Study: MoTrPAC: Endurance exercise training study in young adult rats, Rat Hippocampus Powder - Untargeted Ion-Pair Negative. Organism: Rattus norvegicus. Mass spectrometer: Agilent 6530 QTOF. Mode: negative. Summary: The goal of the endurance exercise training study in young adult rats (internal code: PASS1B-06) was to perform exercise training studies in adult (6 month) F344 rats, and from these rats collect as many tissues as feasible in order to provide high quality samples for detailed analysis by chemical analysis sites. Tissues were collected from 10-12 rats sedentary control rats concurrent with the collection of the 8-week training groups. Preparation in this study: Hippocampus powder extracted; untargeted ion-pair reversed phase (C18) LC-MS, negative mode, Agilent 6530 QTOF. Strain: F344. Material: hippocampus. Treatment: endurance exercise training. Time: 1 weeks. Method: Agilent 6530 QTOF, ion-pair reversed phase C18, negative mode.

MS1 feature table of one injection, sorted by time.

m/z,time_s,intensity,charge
1174.038,883,1.2e3,-
526.316,883,1.2e3,-
231.943,883,1.1e3,-
474.980,883,1.1e3,-
618.299,883,1.0e3,-
725.291,883,9.8e2,-
441.254,884,4.3e3,-
494.333,884,3.4e3,1
1129.153,884,3.2e3,1
931.465,884,2.9e3,1
616.252,884,2.2e3,-
489.366,884,2.0e3,-
637.279,884,1.6e3,-
552.330,884,1.5e3,-
1134.025,884,1.2e3,-
1032.032,884,9.9e2,-
1079.019,884,9.5e2,-
786.269,885,4.3e3,1
485.279,885,4.1e3,-
783.295,885,3.6e3,1
507.273,885,3.4e3,1
533.287,885,2.8e3,-
727.641,885,1.5e3,-
865.297,885,1.4e3,-
871.247,885,1.2e3,-
983.997,886,4.4e3,-
1188.563,886,3.8e3,1
730.620,886,3.2e3,-
676.232,886,2.6e3,-
667.625,886,2.3e3,1
761.209,886,2.1e3,-
554.300,886,2.0e3,-
493.338,886,1.9e3,-
672.254,886,1.6e3,-
725.229,886,1.4e3,-
805.630,886,1.0e3,-
557.385,889,4.2e3,1
253.199,889,3.5e3,-
616.208,889,2.9e3,-
810.539,889,2.2e3,-
667.575,889,2.2e3,1
492.129,889,2.1e3,-
523.267,889,1.8e3,-
489.327,889,1.7e3,-
613.230,889,1.5e3,-
542.267,889,1.5e3,-
586.280,889,1.4e3,-
587.347,889,1.1e3,-
1175.935,889,9.6e2,-
892.448,890,2.8e3,-
651.327,890,2.7e3,-
592.260,890,1.7e3,-
558.254,890,1.6e3,-
495.263,890,1.5e3,-
471.968,890,1.4e3,3
807.421,890,1.1e3,-
692.226,890,1.1e3,-
984.524,890,9.7e2,-
1187.934,890,9.5e2,-
552.289,891,4.3e3,-
507.235,891,4.2e3,-
582.239,891,4.0e3,-
557.343,891,3.8e3,1
658.369,891,3.6e3,1
826.409,891,2.6e3,1
721.361,891,2.2e3,-
489.155,891,2.0e3,-
378.129,891,2.0e3,-
848.388,891,1.7e3,1
664.239,891,1.6e3,-
727.539,891,1.6e3,-
574.125,891,1.4e3,-
669.246,891,1.3e3,-
486.840,891,1.2e3,-
316.897,891,1.2e3,-
588.288,891,1.2e3,-
1037.941,891,1.2e3,-
984.925,891,1.1e3,-
637.310,891,1.1e3,-
592.212,891,1.0e3,-
756.158,891,9.7e2,-
577.101,891,9.5e2,-
670.183,892,3.5e3,-
953.423,892,2.7e3,1
840.125,892,2.2e3,-
554.264,892,2.1e3,-
1038.393,892,1.7e3,-
1089.909,892,1.5e3,1
1174.879,892,1.5e3,-
933.360,892,1.3e3,-
674.311,892,1.2e3,-
732.569,892,1.2e3,-
660.298,892,1.1e3,-
474.942,892,9.8e2,-
496.276,893,4.4e3,-
809.540,893,4.0e3,-
919.959,893,2.8e3,-
586.217,893,2.6e3,1
297.131,893,2.3e3,-
1004.932,893,2.0e3,1
496.106,893,1.8e3,-
928.217,893,1.3e3,-
578.291,894,4.2e3,1
750.016,894,3.7e3,-
834.987,894,3.6e3,1
494.260,894,3.3e3,-
994.279,894,2.2e3,1
843.250,894,1.8e3,-
822.551,894,1.7e3,-
758.279,894,1.7e3,-
231.926,894,1.6e3,-
435.179,894,1.4e3,-
1098.162,894,1.2e3,-
652.331,894,1.2e3,-
412.132,894,1.2e3,-
452.160,894,1.2e3,-
632.233,894,1.2e3,-
787.554,894,1.1e3,-
663.256,894,1.1e3,-
507.316,894,1.0e3,-
415.323,894,1.0e3,-
553.965,894,1.0e3,-
1013.195,894,9.8e2,1
1137.936,894,9.5e2,-
872.386,895,3.4e3,1
673.307,895,2.3e3,-
957.359,895,2.3e3,1
731.568,895,2.0e3,-
1042.329,895,1.6e3,-
143.981,895,1.6e3,-
911.695,895,1.5e3,-
1039.957,895,1.2e3,-
467.278,895,1.0e3,-
1002.243,895,9.7e2,-
552.234,896,3.4e3,1
691.207,896,3.2e3,-
1049.485,896,2.8e3,1
688.234,896,2.4e3,1
1071.466,896,2.2e3,-
893.452,896,2.0e3,-
303.210,896,1.8e3,-
1156.437,896,1.7e3,-
1119.037,896,1.7e3,-
711.271,896,1.5e3,1
646.246,896,1.1e3,-
1176.500,896,1.0e3,-
1127.302,896,1.0e3,1
597.260,897,4.0e3,1
714.245,897,3.6e3,1
949.095,897,2.9e3,1
1034.066,897,2.8e3,1
884.186,897,2.2e3,1
1091.526,897,2.2e3,1
708.295,897,2.0e3,1
1047.467,897,1.9e3,-
969.158,897,1.8e3,-
799.216,897,1.7e3,1
594.255,897,1.7e3,-
667.209,897,1.2e3,-
981.947,897,1.2e3,-
1067.530,898,4.5e3,1
983.922,898,3.9e3,-
755.154,898,3.3e3,-
1025.485,898,2.5e3,1
446.255,898,2.1e3,-
493.302,898,2.0e3,-
1152.501,898,1.7e3,1
1074.239,898,1.5e3,-
528.434,898,1.2e3,-
1172.562,898,1.1e3,-
1132.440,898,9.6e2,-
684.297,899,4.2e3,1
455.235,899,2.9e3,-
1043.530,899,2.8e3,1
1128.501,899,1.8e3,-
557.250,899,1.7e3,-
1148.566,899,1.7e3,-
776.217,899,1.7e3,-
647.269,899,1.7e3,-
583.241,899,1.7e3,-
1010.065,899,1.5e3,-
769.270,899,1.3e3,-
1031.135,899,1.1e3,-
471.229,899,1.1e3,-
1095.036,899,1.1e3,-
854.434,899,1.0e3,-
630.468,899,1.0e3,-
570.287,900,2.9e3,-
631.325,900,1.3e3,-
457.237,900,1.2e3,-
769.327,900,1.1e3,-
708.349,900,1.0e3,-
493.338,902,2.3e3,-
575.374,902,1.9e3,-
666.302,902,1.7e3,-
657.273,902,1.3e3,-
491.324,902,1.2e3,-
835.047,902,1.1e3,-
474.978,902,9.9e2,-
728.647,902,9.8e2,-
